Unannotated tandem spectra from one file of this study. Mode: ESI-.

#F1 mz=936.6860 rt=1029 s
| m/z | rel. int. |
|---|---|
| 73.0574 | 615 |
| 202.7872 | 679 |
| 310.2713 | 735 |
| 329.8463 | 707 |
| 538.2485 | 672 |
| 541.8937 | 762 |
| 553.5372 | 662 |
| 686.7004 | 999 |
| 722.7088 | 763 |
| 871.3976 | 688 |

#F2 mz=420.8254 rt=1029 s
| m/z | rel. int. |
|---|---|
| 58.0498 | 376 |
| 70.9683 | 325 |
| 80.9648 | 999 |
| 181.9488 | 439 |
| 191.0786 | 386 |

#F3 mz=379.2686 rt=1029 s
| m/z | rel. int. |
|---|---|
| 79.0473 | 768 |
| 139.0072 | 878 |
| 304.8644 | 863 |
| 359.0060 | 999 |

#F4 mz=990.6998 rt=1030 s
| m/z | rel. int. |
|---|---|
| 140.9285 | 225 |
| 388.2881 | 240 |
| 426.6594 | 276 |
| 544.7571 | 302 |
| 562.7678 | 370 |
| 598.7874 | 999 |

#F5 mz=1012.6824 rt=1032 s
| m/z | rel. int. |
|---|---|
| 84.9591 | 608 |
| 339.9102 | 765 |
| 423.6989 | 896 |
| 718.7476 | 999 |
| 954.4909 | 936 |

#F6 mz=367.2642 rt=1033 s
| m/z | rel. int. |
|---|---|
| 80.0631 | 31 |
| 84.0043 | 36 |
| 149.0971 | 87 |
| 201.9112 | 45 |
| 205.1602 | 79 |
| 245.8489 | 48 |
| 265.8825 | 47 |
| 367.2642 | 999 |

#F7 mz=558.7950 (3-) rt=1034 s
| m/z | rel. int. |
|---|---|
| 424.7984 | 999 |
| 442.8076 | 849 |
| 515.6591 | 810 |
| 522.7640 | 843 |
| 590.3638 | 786 |
| 605.6792 | 772 |
| 719.6163 | 731 |
| 793.4352 | 775 |
| 1220.1387 | 902 |
| 1518.4846 | 836 |

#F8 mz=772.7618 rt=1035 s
| m/z | rel. int. |
|---|---|
| 96.9694 | 194 |
| 194.9474 | 135 |
| 424.7961 | 472 |
| 442.8067 | 977 |
| 460.8167 | 999 |
| 478.8328 | 788 |
| 522.7751 | 204 |
| 540.7828 | 214 |
| 558.7963 | 185 |
| 576.8057 | 210 |

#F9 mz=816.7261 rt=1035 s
| m/z | rel. int. |
|---|---|
| 92.1064 | 211 |
| 279.8771 | 230 |
| 391.3759 | 218 |
| 548.7264 | 987 |
| 566.7364 | 999 |
| 584.7451 | 356 |
| 602.7612 | 461 |
| 628.6897 | 317 |
| 726.7903 | 285 |
| 777.1058 | 278 |

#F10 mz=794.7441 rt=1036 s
| m/z | rel. int. |
|---|---|
| 96.9696 | 674 |
| 198.9182 | 136 |
| 394.0175 | 131 |
| 464.7884 | 542 |
| 500.8157 | 148 |
| 526.7474 | 758 |
| 544.7552 | 999 |
| 562.7667 | 490 |
| 580.7780 | 516 |
| 598.7852 | 179 |

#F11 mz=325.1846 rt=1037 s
| m/z | rel. int. |
|---|---|
| 102.0556 | 8 |
| 107.0128 | 10 |
| 134.1766 | 11 |
| 183.0119 | 22 |
| 325.1844 | 999 |

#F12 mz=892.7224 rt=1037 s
| m/z | rel. int. |
|---|---|
| 96.9692 | 242 |
| 321.8762 | 239 |
| 352.2954 | 246 |
| 526.7464 | 317 |
| 544.7549 | 999 |
| 580.7759 | 505 |
| 598.7840 | 503 |
| 623.7628 | 263 |
| 712.3102 | 239 |
| 786.4869 | 259 |

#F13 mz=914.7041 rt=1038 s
| m/z | rel. int. |
|---|---|
| 96.9695 | 281 |
| 240.8708 | 250 |
| 495.1034 | 270 |
| 566.7397 | 999 |
| 584.7452 | 469 |
| 620.7708 | 461 |

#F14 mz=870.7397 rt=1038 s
| m/z | rel. int. |
|---|---|
| 117.1281 | 290 |
| 123.8850 | 276 |
| 176.9364 | 412 |
| 194.9478 | 309 |
| 255.0124 | 300 |
| 299.3447 | 269 |
| 313.0028 | 289 |
| 478.8260 | 999 |
| 576.8076 | 404 |

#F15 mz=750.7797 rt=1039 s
| m/z | rel. int. |
|---|---|
| 96.9696 | 199 |
| 176.9357 | 124 |
| 194.9469 | 134 |
| 207.9319 | 114 |
| 216.9297 | 147 |
| 318.8771 | 373 |
| 402.8161 | 150 |
| 420.8254 | 578 |
| 438.8352 | 395 |
| 456.8463 | 999 |

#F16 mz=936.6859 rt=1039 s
| m/z | rel. int. |
|---|---|
| 153.1184 | 704 |
| 220.2395 | 602 |
| 246.7951 | 648 |
| 340.3686 | 795 |
| 351.6807 | 639 |
| 424.4867 | 724 |
| 650.6752 | 866 |
| 722.7283 | 999 |

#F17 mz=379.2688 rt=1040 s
| m/z | rel. int. |
|---|---|
| 51.9391 | 315 |
| 70.9633 | 368 |
| 139.0076 | 999 |
| 290.6800 | 507 |

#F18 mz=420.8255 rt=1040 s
| m/z | rel. int. |
|---|---|
| 76.9880 | 215 |
| 80.0327 | 214 |
| 80.9650 | 999 |
| 87.8764 | 224 |
| 107.1216 | 309 |
| 181.9466 | 270 |
| 272.0632 | 245 |

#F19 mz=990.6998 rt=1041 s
| m/z | rel. int. |
|---|---|
| 70.9173 | 350 |
| 92.9575 | 419 |
| 100.9667 | 403 |
| 239.9273 | 532 |
| 274.1174 | 465 |
| 544.7562 | 621 |
| 598.7902 | 999 |

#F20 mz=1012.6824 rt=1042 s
| m/z | rel. int. |
|---|---|
| 104.2860 | 850 |
| 216.9292 | 755 |
| 217.1667 | 999 |

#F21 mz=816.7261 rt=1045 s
| m/z | rel. int. |
|---|---|
| 67.0042 | 179 |
| 101.9413 | 199 |
| 219.9044 | 205 |
| 331.9715 | 197 |
| 464.7867 | 317 |
| 497.4852 | 223 |
| 524.8527 | 221 |
| 548.7269 | 286 |
| 566.7380 | 719 |
| 584.7507 | 999 |

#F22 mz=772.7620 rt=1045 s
| m/z | rel. int. |
|---|---|
| 54.0038 | 66 |
| 96.9695 | 293 |
| 247.2504 | 80 |
| 388.3298 | 73 |
| 424.7972 | 486 |
| 442.8052 | 999 |
| 460.8185 | 854 |
| 478.8261 | 604 |
| 551.1961 | 80 |
| 576.8074 | 136 |

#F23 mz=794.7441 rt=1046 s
| m/z | rel. int. |
|---|---|
| 96.9694 | 292 |
| 400.4381 | 180 |
| 464.7884 | 796 |
| 483.1602 | 182 |
| 526.7479 | 954 |
| 543.3193 | 178 |
| 544.7548 | 999 |
| 562.7634 | 744 |
| 580.7776 | 615 |
| 598.7872 | 209 |

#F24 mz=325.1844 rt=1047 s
| m/z | rel. int. |
|---|---|
| 63.9830 | 8 |
| 183.0119 | 19 |
| 215.0951 | 10 |
| 244.8911 | 10 |
| 305.0099 | 11 |
| 325.1845 | 999 |

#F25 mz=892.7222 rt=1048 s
| m/z | rel. int. |
|---|---|
| 75.9053 | 196 |
| 96.9695 | 244 |
| 258.0694 | 225 |
| 498.5551 | 235 |
| 526.7437 | 294 |
| 537.6119 | 218 |
| 544.7537 | 999 |
| 580.7794 | 337 |
| 598.7880 | 470 |
| 758.9157 | 219 |

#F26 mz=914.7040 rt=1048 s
| m/z | rel. int. |
|---|---|
| 150.8928 | 313 |
| 153.8033 | 247 |
| 299.6952 | 320 |
| 339.1363 | 299 |
| 401.2567 | 313 |
| 566.7413 | 999 |
| 584.7446 | 492 |
| 602.7557 | 388 |

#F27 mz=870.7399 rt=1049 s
| m/z | rel. int. |
|---|---|
| 92.0373 | 282 |
| 289.9865 | 269 |
| 389.2963 | 261 |
| 442.8020 | 314 |
| 460.8177 | 424 |
| 490.5595 | 264 |
| 576.8063 | 999 |

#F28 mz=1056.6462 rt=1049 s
| m/z | rel. int. |
|---|---|
| 119.0063 | 833 |
| 224.7480 | 803 |
| 526.0918 | 933 |
| 693.0547 | 999 |

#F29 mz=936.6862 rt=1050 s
| m/z | rel. int. |
|---|---|
| 87.9602 | 444 |
| 132.8626 | 516 |
| 195.8960 | 468 |
| 464.8526 | 536 |
| 686.6942 | 999 |
| 704.7116 | 837 |
| 717.3970 | 597 |
| 915.3257 | 602 |

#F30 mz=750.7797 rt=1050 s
| m/z | rel. int. |
|---|---|
| 96.9695 | 173 |
| 194.9465 | 129 |
| 216.9290 | 145 |
| 318.8736 | 156 |
| 348.0897 | 107 |
| 420.8250 | 414 |
| 438.8373 | 478 |
| 456.8470 | 999 |
| 547.1224 | 116 |
| 656.7390 | 129 |

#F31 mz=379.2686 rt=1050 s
| m/z | rel. int. |
|---|---|
| 126.9982 | 724 |
| 139.0077 | 999 |
| 181.9557 | 767 |
| 276.2277 | 841 |
| 364.8132 | 841 |

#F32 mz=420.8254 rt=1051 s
| m/z | rel. int. |
|---|---|
| 80.9651 | 999 |
| 188.0122 | 256 |
| 247.1472 | 276 |
| 261.8262 | 290 |
| 272.1317 | 274 |
| 300.8652 | 264 |

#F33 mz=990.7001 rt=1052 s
| m/z | rel. int. |
|---|---|
| 75.1930 | 554 |
| 86.8048 | 491 |
| 87.7984 | 487 |
| 91.2000 | 662 |
| 122.2509 | 566 |
| 122.2606 | 502 |
| 144.6309 | 571 |
| 144.8025 | 586 |
| 415.4773 | 632 |
| 598.7913 | 999 |

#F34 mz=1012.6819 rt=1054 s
| m/z | rel. int. |
|---|---|
| 115.1248 | 614 |
| 136.8986 | 705 |
| 260.8405 | 721 |
| 327.2489 | 855 |
| 718.7489 | 999 |

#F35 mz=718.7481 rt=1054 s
| m/z | rel. int. |
|---|---|
| 63.8955 | 699 |
| 192.9621 | 999 |
| 266.8111 | 806 |
| 372.0017 | 816 |
| 485.6643 | 909 |
| 515.6026 | 897 |
| 572.9787 | 948 |

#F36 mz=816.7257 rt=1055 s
| m/z | rel. int. |
|---|---|
| 76.0461 | 244 |
| 159.0068 | 287 |
| 264.9065 | 253 |
| 335.0869 | 316 |
| 548.7296 | 999 |
| 566.7358 | 432 |
| 584.7476 | 279 |
| 628.7001 | 424 |

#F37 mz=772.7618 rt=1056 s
| m/z | rel. int. |
|---|---|
| 96.9695 | 156 |
| 194.9469 | 113 |
| 402.8218 | 119 |
| 424.7966 | 450 |
| 442.8064 | 999 |
| 460.8183 | 551 |
| 478.8315 | 826 |
| 522.7750 | 330 |
| 540.7819 | 144 |
| 558.7957 | 188 |

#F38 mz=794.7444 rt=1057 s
| m/z | rel. int. |
|---|---|
| 96.9693 | 219 |
| 289.7382 | 144 |
| 464.7870 | 557 |
| 500.8118 | 168 |
| 526.7439 | 764 |
| 544.7596 | 999 |
| 562.7656 | 501 |
| 580.7762 | 945 |
| 598.7856 | 278 |
| 747.9139 | 155 |

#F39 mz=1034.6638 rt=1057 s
| m/z | rel. int. |
|---|---|
| 162.9247 | 877 |
| 224.0943 | 738 |
| 587.0461 | 999 |
| 740.7354 | 953 |
| 773.2773 | 928 |

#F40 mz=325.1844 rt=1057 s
| m/z | rel. int. |
|---|---|
| 57.0758 | 9 |
| 58.9109 | 10 |
| 262.1367 | 13 |
| 291.0426 | 11 |
| 296.8352 | 12 |
| 325.1845 | 999 |

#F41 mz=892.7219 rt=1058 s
| m/z | rel. int. |
|---|---|
| 78.9087 | 229 |
| 87.9501 | 250 |
| 90.0301 | 267 |
| 134.0751 | 267 |
| 159.9530 | 247 |
| 218.2473 | 244 |
| 312.3078 | 287 |
| 544.7574 | 999 |
| 580.7774 | 369 |
| 598.7854 | 595 |

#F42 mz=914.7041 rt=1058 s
| m/z | rel. int. |
|---|---|
| 80.0222 | 219 |
| 96.9698 | 300 |
| 135.9997 | 280 |
| 303.3166 | 260 |
| 566.7370 | 459 |
| 584.7503 | 999 |
| 602.7643 | 287 |
| 620.7673 | 371 |
| 835.9313 | 338 |

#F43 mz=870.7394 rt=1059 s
| m/z | rel. int. |
|---|---|
| 96.9692 | 622 |
| 102.0868 | 502 |
| 108.8481 | 525 |
| 194.9465 | 834 |
| 252.8499 | 640 |
| 460.8199 | 701 |
| 576.8085 | 999 |
| 602.8665 | 711 |
| 669.1923 | 796 |

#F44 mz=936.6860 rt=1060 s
| m/z | rel. int. |
|---|---|
| 128.8801 | 496 |
| 327.2049 | 490 |
| 411.7649 | 660 |
| 475.0219 | 503 |
| 527.0570 | 566 |
| 601.1033 | 608 |
| 668.6863 | 999 |
| 686.6951 | 588 |

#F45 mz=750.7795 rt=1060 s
| m/z | rel. int. |
|---|---|
| 96.9696 | 123 |
| 194.9470 | 148 |
| 221.9048 | 109 |
| 299.9888 | 113 |
| 384.6765 | 119 |
| 402.8184 | 155 |
| 420.8246 | 469 |
| 438.8361 | 200 |
| 456.8461 | 999 |
| 467.4807 | 112 |

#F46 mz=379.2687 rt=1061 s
| m/z | rel. int. |
|---|---|
| 50.0233 | 242 |
| 56.0982 | 284 |
| 88.1696 | 331 |
| 91.3246 | 999 |
| 118.6481 | 314 |
| 153.7290 | 305 |
| 168.7643 | 345 |
| 250.4244 | 317 |
| 333.2642 | 577 |
| 373.4189 | 391 |

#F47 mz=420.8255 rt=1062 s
| m/z | rel. int. |
|---|---|
| 78.9588 | 301 |
| 80.9650 | 999 |
| 181.9449 | 301 |
| 185.8229 | 256 |
| 205.0468 | 282 |
| 278.7486 | 290 |
| 297.7648 | 297 |

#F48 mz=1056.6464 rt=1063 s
| m/z | rel. int. |
|---|---|
| 156.1633 | 999 |
| 575.9816 | 856 |
| 726.6823 | 954 |
| 746.8401 | 943 |
| 993.1553 | 759 |
| 1052.4684 | 971 |

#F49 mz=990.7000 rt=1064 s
| m/z | rel. int. |
|---|---|
| 69.4346 | 373 |
| 91.2519 | 453 |
| 91.3240 | 854 |
| 96.9701 | 533 |
| 240.3539 | 393 |
| 598.7890 | 999 |
| 983.6917 | 455 |

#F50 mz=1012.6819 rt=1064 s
| m/z | rel. int. |
|---|---|
| 194.1883 | 745 |
| 584.9514 | 962 |
| 666.0301 | 999 |
| 773.4462 | 779 |

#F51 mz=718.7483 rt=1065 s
| m/z | rel. int. |
|---|---|
| 63.5203 | 539 |
| 65.5200 | 526 |
| 75.1198 | 632 |
| 81.4488 | 557 |
| 142.1402 | 658 |
| 195.4410 | 769 |
| 444.8748 | 766 |
| 566.7405 | 999 |

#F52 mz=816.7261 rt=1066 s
| m/z | rel. int. |
|---|---|
| 78.9588 | 232 |
| 96.9693 | 281 |
| 333.8429 | 268 |
| 356.3724 | 246 |
| 566.7360 | 999 |
| 584.7414 | 272 |
| 602.7662 | 372 |
| 619.8318 | 268 |

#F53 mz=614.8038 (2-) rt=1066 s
| m/z | rel. int. |
|---|---|
| 91.6529 | 137 |
| 95.0863 | 135 |
| 96.9698 | 999 |
| 176.9362 | 736 |
| 194.9472 | 473 |
| 420.5920 | 131 |
| 464.7951 | 154 |
| 704.7108 | 238 |
| 740.7299 | 161 |
| 1061.5739 | 169 |

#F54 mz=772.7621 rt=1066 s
| m/z | rel. int. |
|---|---|
| 96.9695 | 387 |
| 216.9289 | 106 |
| 424.7973 | 490 |
| 442.8083 | 999 |
| 460.8176 | 682 |
| 478.8287 | 527 |
| 522.7750 | 124 |
| 558.7940 | 147 |
| 576.8131 | 120 |
| 673.4147 | 107 |

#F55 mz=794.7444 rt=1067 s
| m/z | rel. int. |
|---|---|
| 176.9363 | 188 |
| 194.9455 | 182 |
| 442.8057 | 213 |
| 464.7867 | 519 |
| 482.8055 | 221 |
| 526.7469 | 675 |
| 544.7554 | 999 |
| 562.7656 | 667 |
| 580.7780 | 951 |
| 598.7891 | 569 |

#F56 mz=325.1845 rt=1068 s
| m/z | rel. int. |
|---|---|
| 128.0029 | 13 |
| 147.1109 | 13 |
| 166.7952 | 14 |
| 183.0114 | 22 |
| 197.1783 | 13 |
| 325.1845 | 999 |

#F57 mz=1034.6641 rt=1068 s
| m/z | rel. int. |
|---|---|
| 96.9695 | 999 |
| 110.1386 | 845 |
| 217.9562 | 852 |
| 651.9058 | 965 |
| 668.6881 | 917 |
| 870.9088 | 951 |
| 935.5449 | 914 |

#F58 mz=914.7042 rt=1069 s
| m/z | rel. int. |
|---|---|
| 96.9696 | 999 |
| 110.8952 | 209 |
| 198.9179 | 243 |
| 216.9285 | 285 |
| 308.2757 | 220 |
| 309.1303 | 234 |
| 566.7384 | 431 |
| 584.7540 | 334 |
| 602.7586 | 400 |
| 654.7986 | 256 |

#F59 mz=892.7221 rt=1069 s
| m/z | rel. int. |
|---|---|
| 96.9698 | 375 |
| 254.2775 | 215 |
| 448.4213 | 209 |
| 526.7441 | 279 |
| 544.7506 | 999 |
| 580.7737 | 423 |
| 598.7881 | 360 |

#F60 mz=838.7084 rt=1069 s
| m/z | rel. int. |
|---|---|
| 71.7713 | 464 |
| 91.3157 | 999 |
| 96.9698 | 647 |
| 108.6630 | 525 |
| 114.5436 | 478 |
| 181.5328 | 527 |
| 261.1534 | 570 |
| 580.2142 | 680 |

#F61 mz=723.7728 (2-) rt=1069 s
| m/z | rel. int. |
|---|---|
| 176.9362 | 999 |
| 184.8996 | 162 |
| 194.9466 | 783 |
| 285.8892 | 153 |
| 325.3982 | 168 |
| 409.3994 | 180 |
| 645.0625 | 170 |
| 708.6739 | 204 |
| 788.6505 | 213 |
| 860.6875 | 277 |

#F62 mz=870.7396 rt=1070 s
| m/z | rel. int. |
|---|---|
| 96.9699 | 562 |
| 176.9359 | 613 |
| 194.9460 | 573 |
| 217.1953 | 461 |
| 372.8874 | 537 |
| 442.8030 | 659 |
| 460.8179 | 680 |
| 471.5438 | 479 |
| 576.8049 | 999 |

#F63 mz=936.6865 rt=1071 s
| m/z | rel. int. |
|---|---|
| 96.9695 | 336 |
| 101.1396 | 224 |
| 227.9451 | 236 |
| 289.8943 | 262 |
| 349.8231 | 309 |
| 562.0107 | 266 |
| 604.8898 | 277 |
| 668.6835 | 288 |
| 686.7014 | 417 |
| 704.7060 | 999 |

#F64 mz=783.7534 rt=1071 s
| m/z | rel. int. |
|---|---|
| 78.9589 | 204 |
| 96.9697 | 999 |
| 176.9362 | 215 |
| 194.9471 | 333 |
| 302.0831 | 176 |
| 307.9577 | 170 |
| 528.1097 | 180 |
| 539.5543 | 201 |

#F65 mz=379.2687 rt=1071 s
| m/z | rel. int. |
|---|---|
| 51.4927 | 589 |
| 63.0151 | 772 |
| 139.0069 | 999 |
| 368.6549 | 999 |

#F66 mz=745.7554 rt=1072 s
| m/z | rel. int. |
|---|---|
| 78.9589 | 114 |
| 85.1057 | 86 |
| 96.9696 | 999 |
| 176.9360 | 113 |
| 196.1407 | 80 |
| 198.9181 | 185 |
| 216.9275 | 127 |
| 490.9170 | 97 |
| 692.6358 | 91 |

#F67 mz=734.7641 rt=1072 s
| m/z | rel. int. |
|---|---|
| 78.9588 | 185 |
| 96.9695 | 999 |
| 176.9354 | 715 |
| 194.9467 | 292 |
| 196.1010 | 175 |
| 198.9185 | 358 |
| 216.9282 | 299 |
| 255.8495 | 172 |
| 469.5179 | 219 |
| 479.3417 | 224 |

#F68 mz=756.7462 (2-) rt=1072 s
| m/z | rel. int. |
|---|---|
| 117.2373 | 262 |
| 130.2655 | 236 |
| 141.2007 | 310 |
| 198.9178 | 421 |
| 216.9286 | 999 |
| 664.7966 | 322 |
| 1316.9161 | 292 |

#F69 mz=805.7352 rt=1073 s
| m/z | rel. int. |
|---|---|
| 78.9585 | 178 |
| 96.9693 | 999 |
| 119.1156 | 148 |
| 176.9355 | 135 |
| 194.9469 | 194 |
| 198.9185 | 516 |
| 216.9285 | 255 |
| 538.2220 | 141 |

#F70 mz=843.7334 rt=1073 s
| m/z | rel. int. |
|---|---|
| 73.0511 | 185 |
| 96.9696 | 999 |
| 103.9638 | 199 |
| 163.1768 | 199 |
| 176.9361 | 290 |
| 179.1379 | 237 |
| 216.9284 | 473 |
| 430.4633 | 223 |
| 477.0963 | 227 |

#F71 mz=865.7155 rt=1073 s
| m/z | rel. int. |
|---|---|
| 69.9490 | 142 |
| 78.9589 | 201 |
| 96.9697 | 999 |
| 139.1801 | 155 |
| 198.9169 | 203 |
| 216.9286 | 337 |

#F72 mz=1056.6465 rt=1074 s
| m/z | rel. int. |
|---|---|
| 96.9694 | 999 |
| 158.1596 | 576 |
| 202.2050 | 624 |
| 523.0966 | 653 |
| 690.6746 | 774 |
| 752.6368 | 681 |
| 964.4354 | 721 |
| 1035.6182 | 764 |

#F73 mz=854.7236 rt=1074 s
| m/z | rel. int. |
|---|---|
| 90.8604 | 198 |
| 96.9697 | 999 |
| 176.9361 | 297 |
| 198.9185 | 369 |
| 216.9285 | 214 |
| 373.2860 | 235 |
| 431.6621 | 230 |
| 443.0479 | 219 |
| 539.7696 | 219 |
| 541.5485 | 239 |

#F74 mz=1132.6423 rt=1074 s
| m/z | rel. int. |
|---|---|
| 78.9586 | 829 |
| 85.0913 | 681 |
| 87.8813 | 775 |
| 96.9695 | 999 |
| 137.9961 | 684 |
| 403.6746 | 747 |
| 671.5665 | 907 |
| 740.7309 | 955 |

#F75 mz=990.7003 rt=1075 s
| m/z | rel. int. |
|---|---|
| 73.9107 | 501 |
| 73.9886 | 531 |
| 74.0525 | 515 |
| 96.9696 | 957 |
| 176.9363 | 999 |
| 191.1259 | 657 |
| 194.0488 | 562 |
| 198.9175 | 738 |
| 598.7876 | 878 |
| 834.4769 | 720 |

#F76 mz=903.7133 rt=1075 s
| m/z | rel. int. |
|---|---|
| 78.9587 | 160 |
| 96.9698 | 999 |
| 101.9540 | 127 |
| 135.0169 | 153 |
| 156.0174 | 148 |
| 194.9458 | 172 |
| 198.9185 | 235 |
| 216.9284 | 289 |
| 704.3365 | 144 |
| 863.8324 | 161 |

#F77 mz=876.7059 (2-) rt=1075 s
| m/z | rel. int. |
|---|---|
| 198.9187 | 999 |
| 216.9289 | 630 |
| 384.4182 | 485 |
| 396.3197 | 507 |
| 626.7220 | 635 |
| 653.7371 | 628 |
| 666.7086 | 550 |
| 668.1863 | 577 |
| 715.4933 | 821 |
| 762.0269 | 770 |

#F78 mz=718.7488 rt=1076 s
| m/z | rel. int. |
|---|---|
| 87.8904 | 816 |
| 96.9695 | 913 |
| 122.0857 | 911 |
| 170.8504 | 860 |
| 234.8626 | 903 |
| 356.4155 | 999 |
| 475.5316 | 823 |
| 538.8892 | 835 |

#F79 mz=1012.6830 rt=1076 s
| m/z | rel. int. |
|---|---|
| 78.9588 | 464 |
| 96.9695 | 999 |
| 137.0810 | 233 |
| 176.9367 | 419 |
| 216.9276 | 332 |
| 232.0712 | 274 |
| 540.9193 | 302 |
| 718.7401 | 442 |
| 888.1584 | 331 |

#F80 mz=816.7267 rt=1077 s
| m/z | rel. int. |
|---|---|
| 78.9588 | 204 |
| 96.9694 | 999 |
| 105.0910 | 124 |
| 176.9362 | 188 |
| 198.9176 | 247 |
| 356.4139 | 126 |
| 566.7391 | 144 |
| 584.7477 | 472 |
| 602.7584 | 211 |
| 760.7952 | 156 |

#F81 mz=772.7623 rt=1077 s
| m/z | rel. int. |
|---|---|
| 96.9696 | 761 |
| 176.9364 | 233 |
| 194.9465 | 409 |
| 424.7959 | 616 |
| 442.8073 | 999 |
| 460.8164 | 694 |
| 478.8293 | 795 |
| 541.3812 | 139 |
| 576.8085 | 230 |
| 598.4521 | 140 |

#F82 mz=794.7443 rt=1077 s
| m/z | rel. int. |
|---|---|
| 78.9587 | 230 |
| 96.9696 | 999 |
| 198.9177 | 200 |
| 216.9286 | 472 |
| 442.8079 | 169 |
| 464.7864 | 198 |
| 526.7419 | 441 |
| 544.7547 | 559 |
| 562.7659 | 408 |
| 580.7765 | 360 |

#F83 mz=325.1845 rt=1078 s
| m/z | rel. int. |
|---|---|
| 77.9756 | 27 |
| 85.0549 | 26 |
| 137.8646 | 33 |
| 141.0679 | 36 |
| 325.1843 | 999 |

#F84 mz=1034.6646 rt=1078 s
| m/z | rel. int. |
|---|---|
| 96.9697 | 999 |
| 198.9182 | 251 |
| 218.0701 | 197 |
| 545.5679 | 225 |
| 722.7206 | 337 |

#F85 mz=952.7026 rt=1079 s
| m/z | rel. int. |
|---|---|
| 78.9590 | 181 |
| 87.0415 | 156 |
| 96.9697 | 999 |
| 164.8254 | 177 |
| 176.9362 | 360 |
| 198.9179 | 267 |
| 216.9281 | 210 |
| 296.7881 | 156 |
| 690.3077 | 204 |
| 718.5262 | 203 |

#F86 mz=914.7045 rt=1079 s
| m/z | rel. int. |
|---|---|
| 73.0931 | 153 |
| 78.9586 | 240 |
| 96.9694 | 999 |
| 198.9179 | 220 |
| 216.9281 | 464 |
| 345.3539 | 179 |
| 566.7396 | 234 |
| 584.7440 | 292 |
| 620.7675 | 190 |
| 646.7078 | 166 |

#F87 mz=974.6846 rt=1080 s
| m/z | rel. int. |
|---|---|
| 78.9586 | 196 |
| 96.9695 | 999 |
| 176.9361 | 289 |
| 276.8281 | 175 |
| 650.1539 | 195 |
| 653.7377 | 182 |
| 663.6646 | 195 |
| 716.4972 | 189 |
| 733.8385 | 229 |
| 943.7498 | 197 |

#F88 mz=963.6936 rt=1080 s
| m/z | rel. int. |
|---|---|
| 96.9696 | 999 |
| 168.9468 | 170 |
| 198.9174 | 321 |
| 216.9287 | 253 |
| 293.9642 | 212 |
| 569.9720 | 189 |

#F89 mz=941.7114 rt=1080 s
| m/z | rel. int. |
|---|---|
| 96.9696 | 999 |
| 120.0067 | 187 |
| 135.9460 | 179 |
| 139.0683 | 214 |
| 176.9360 | 360 |
| 198.9176 | 225 |
| 216.9287 | 261 |
| 217.2450 | 231 |
| 530.4181 | 198 |
| 866.4996 | 222 |

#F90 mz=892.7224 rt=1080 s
| m/z | rel. int. |
|---|---|
| 96.9696 | 999 |
| 176.9359 | 600 |
| 194.9463 | 364 |
| 198.9179 | 236 |
| 216.9280 | 265 |
| 315.1096 | 169 |
| 541.3196 | 174 |
| 544.7540 | 360 |
| 580.7755 | 248 |
| 598.7883 | 787 |

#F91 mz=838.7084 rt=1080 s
| m/z | rel. int. |
|---|---|
| 75.0525 | 726 |
| 138.9886 | 781 |
| 147.1935 | 868 |
| 310.7783 | 999 |
| 436.2343 | 801 |
| 600.1329 | 896 |
| 734.1584 | 889 |

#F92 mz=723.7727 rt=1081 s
| m/z | rel. int. |
|---|---|
| 61.0797 | 85 |
| 63.9087 | 77 |
| 68.0660 | 94 |
| 78.9589 | 241 |
| 96.9697 | 999 |
| 176.9358 | 583 |
| 194.9468 | 537 |
| 216.9283 | 145 |
| 426.4724 | 125 |

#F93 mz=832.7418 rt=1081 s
| m/z | rel. int. |
|---|---|
| 96.9696 | 999 |
| 109.1215 | 193 |
| 176.9365 | 702 |
| 189.1882 | 163 |
| 194.9465 | 603 |
| 198.9177 | 180 |
| 216.9282 | 194 |
| 570.2069 | 185 |
| 622.8054 | 200 |
| 822.6021 | 163 |

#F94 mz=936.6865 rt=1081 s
| m/z | rel. int. |
|---|---|
| 78.9588 | 400 |
| 96.9695 | 999 |
| 198.9189 | 224 |
| 360.3270 | 260 |
| 418.1929 | 268 |
| 588.7211 | 308 |
| 650.6613 | 249 |
| 668.6915 | 307 |
| 686.6910 | 413 |
| 704.7180 | 350 |

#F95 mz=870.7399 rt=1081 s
| m/z | rel. int. |
|---|---|
| 80.0701 | 224 |
| 96.9696 | 424 |
| 176.9353 | 500 |
| 194.9464 | 999 |
| 202.9877 | 233 |
| 460.8190 | 377 |
| 478.8307 | 266 |
| 496.7660 | 213 |
| 576.8096 | 373 |
| 637.7985 | 236 |

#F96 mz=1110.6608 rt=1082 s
| m/z | rel. int. |
|---|---|
| 92.0140 | 163 |
| 96.9696 | 999 |
| 130.0554 | 163 |
| 198.9175 | 359 |
| 352.3260 | 214 |
| 460.7854 | 179 |
| 668.5602 | 191 |
| 835.6286 | 205 |
| 953.6461 | 205 |

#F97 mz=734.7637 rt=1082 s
| m/z | rel. int. |
|---|---|
| 78.9590 | 269 |
| 96.9696 | 999 |
| 125.1528 | 66 |
| 176.9365 | 358 |
| 194.9466 | 390 |
| 198.9177 | 131 |
| 216.9288 | 378 |
| 243.0129 | 75 |
| 541.1932 | 84 |

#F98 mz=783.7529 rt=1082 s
| m/z | rel. int. |
|---|---|
| 69.9186 | 94 |
| 78.9588 | 147 |
| 96.9697 | 999 |
| 176.9362 | 422 |
| 194.9467 | 222 |
| 216.9285 | 177 |
| 224.1991 | 95 |
| 273.1694 | 106 |
| 538.7701 | 117 |

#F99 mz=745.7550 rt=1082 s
| m/z | rel. int. |
|---|---|
| 78.9588 | 104 |
| 96.9697 | 999 |
| 156.1314 | 80 |
| 176.9359 | 172 |
| 194.9465 | 112 |
| 198.9183 | 307 |
| 216.9282 | 258 |
| 264.8748 | 82 |
| 357.9768 | 87 |
| 493.6916 | 71 |

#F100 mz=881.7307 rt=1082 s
| m/z | rel. int. |
|---|---|
| 72.9065 | 110 |
| 96.9697 | 999 |
| 149.8691 | 123 |
| 172.1192 | 143 |
| 176.9363 | 527 |
| 194.9465 | 327 |
| 198.9181 | 207 |
| 216.9281 | 177 |
| 733.5547 | 143 |

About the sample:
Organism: Homo sapiens
Mass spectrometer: Thermo Q Exactive Orbitrap
Method: negative polarity, reversed-phase C18
Strain: LNCaP AI
Material: LNCaP AI cells
Extract: butanol-methanol (1:1)
This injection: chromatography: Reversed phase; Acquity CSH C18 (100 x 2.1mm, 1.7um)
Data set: THEM6-mediated lipid remodelling sustains stress resistance in cancer
Accession: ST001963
